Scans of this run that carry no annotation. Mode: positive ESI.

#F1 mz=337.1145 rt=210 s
masses = np.array([310.145,178.895,201.017,264.947,250.923,130.998,220.131,335.090,272.959,308.100,327.671,260.076,240.999,165.062,247.149,331.210,105.032,167.028])
heights = np.array([1.00,0.81,0.77,0.73,0.65,0.62,0.60,0.58,0.56,0.56,0.56,0.54,0.52,0.50,0.50,0.50,0.48,0.48])

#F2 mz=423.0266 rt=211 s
masses = np.array([149.012,313.206,331.217,267.937,102.056,271.953,328.164,100.994,361.886,216.944,307.056,319.190,202.014,198.003,244.069,247.924,397.238,340.416])
heights = np.array([1.00,0.55,0.49,0.43,0.41,0.41,0.41,0.40,0.40,0.39,0.39,0.39,0.38,0.37,0.35,0.33,0.32,0.30])

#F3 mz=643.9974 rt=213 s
masses = np.array([640.998,435.947,429.867,535.931,286.018,428.035,598.559,550.013,494.998,600.227,266.856,300.887,518.004,441.369,431.065,492.143,81.035,265.958])
heights = np.array([1.00,0.68,0.66,0.61,0.59,0.59,0.56,0.54,0.53,0.53,0.51,0.49,0.47,0.46,0.44,0.44,0.42,0.42])

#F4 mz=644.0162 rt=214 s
masses = np.array([644.007,314.869,641.288,120.058,370.404,562.911,433.939,511.984,479.721,577.903,579.958,279.136,326.969,641.505,343.270,360.858,413.268,422.810])
heights = np.array([1.00,0.10,0.10,0.09,0.09,0.09,0.09,0.09,0.08,0.08,0.08,0.08,0.08,0.08,0.07,0.07,0.07,0.07])

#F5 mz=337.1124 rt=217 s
masses = np.array([110.115,303.236,194.970,130.999,221.030,184.985,212.921,155.011,196.915,335.162,150.963,251.126,234.005,248.943,303.207,251.940,81.070,178.134])
heights = np.array([1.00,1.00,0.92,0.85,0.85,0.79,0.79,0.77,0.72,0.69,0.64,0.62,0.59,0.59,0.59,0.56,0.51,0.51])

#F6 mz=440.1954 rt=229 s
masses = np.array([177.052,145.029,326.118,270.987,382.126,270.934,366.700,165.080,297.084,315.052,147.035,153.017,253.851,304.168,204.100,395.477,170.024,282.097])
heights = np.array([1.00,0.31,0.11,0.11,0.11,0.10,0.10,0.09,0.08,0.08,0.08,0.08,0.07,0.07,0.07,0.07,0.07,0.07])

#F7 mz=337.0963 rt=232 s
masses = np.array([335.183,252.920,132.938,183.014,196.065,285.007,250.953,181.077,143.005,243.056,271.128,277.152,243.006,184.991,268.956,273.179,275.999,158.079])
heights = np.array([1.00,0.97,0.86,0.86,0.83,0.81,0.78,0.72,0.69,0.69,0.69,0.69,0.67,0.64,0.64,0.64,0.64,0.58])

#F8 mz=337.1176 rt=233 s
masses = np.array([331.215,140.069,311.991,311.125,313.198,332.207,308.147,228.897,289.920,317.751,131.003,237.068,232.067,264.925,179.039,194.874,125.096,190.993])
heights = np.array([1.00,0.42,0.39,0.38,0.37,0.37,0.35,0.34,0.34,0.31,0.26,0.24,0.23,0.23,0.22,0.22,0.21,0.21])

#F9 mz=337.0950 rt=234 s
masses = np.array([335.167,331.213,86.063,207.136,185.003,143.016,308.093,316.139,222.964,296.978,320.093,184.076,321.921,188.991,243.048,279.015,259.021,279.142])
heights = np.array([1.00,0.71,0.58,0.53,0.49,0.47,0.47,0.47,0.45,0.44,0.44,0.42,0.42,0.40,0.40,0.35,0.33,0.33])

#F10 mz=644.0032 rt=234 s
masses = np.array([492.062,522.034,421.399,595.500,556.955,309.921,434.995,398.995,623.023,640.306,85.104,361.091,416.073,188.152,216.006,245.044,349.159,454.550])
heights = np.array([1.00,0.98,0.93,0.86,0.79,0.74,0.74,0.72,0.70,0.67,0.65,0.65,0.65,0.63,0.63,0.63,0.63,0.63])

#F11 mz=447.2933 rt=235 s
masses = np.array([447.290,428.135,321.079,133.051,393.979,427.019,340.978,250.951,328.020,328.109,402.794,261.056,283.065,308.019,330.993,357.847,187.072,217.987])
heights = np.array([1.00,0.11,0.10,0.09,0.08,0.08,0.08,0.08,0.07,0.07,0.07,0.07,0.07,0.07,0.06,0.06,0.06,0.06])

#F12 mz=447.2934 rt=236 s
masses = np.array([447.293,428.134,241.081,357.974,354.940,376.108,213.983,384.087,270.121,288.096,394.103,303.147,207.068,254.090,297.068,383.987,445.243,150.060])
heights = np.array([1.00,0.12,0.06,0.06,0.06,0.06,0.05,0.05,0.05,0.05,0.05,0.05,0.05,0.05,0.05,0.05,0.05,0.05])

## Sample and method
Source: Homo sapiens
Instrument: impact
Preparation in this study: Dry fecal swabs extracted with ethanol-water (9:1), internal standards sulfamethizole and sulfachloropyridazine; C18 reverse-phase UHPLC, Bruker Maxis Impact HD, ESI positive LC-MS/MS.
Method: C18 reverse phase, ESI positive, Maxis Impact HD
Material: feces
Clinical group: healthy
Time: day 12
Extract: ethanol-water (9:1)
Study: Malawi Legume Study
MassIVE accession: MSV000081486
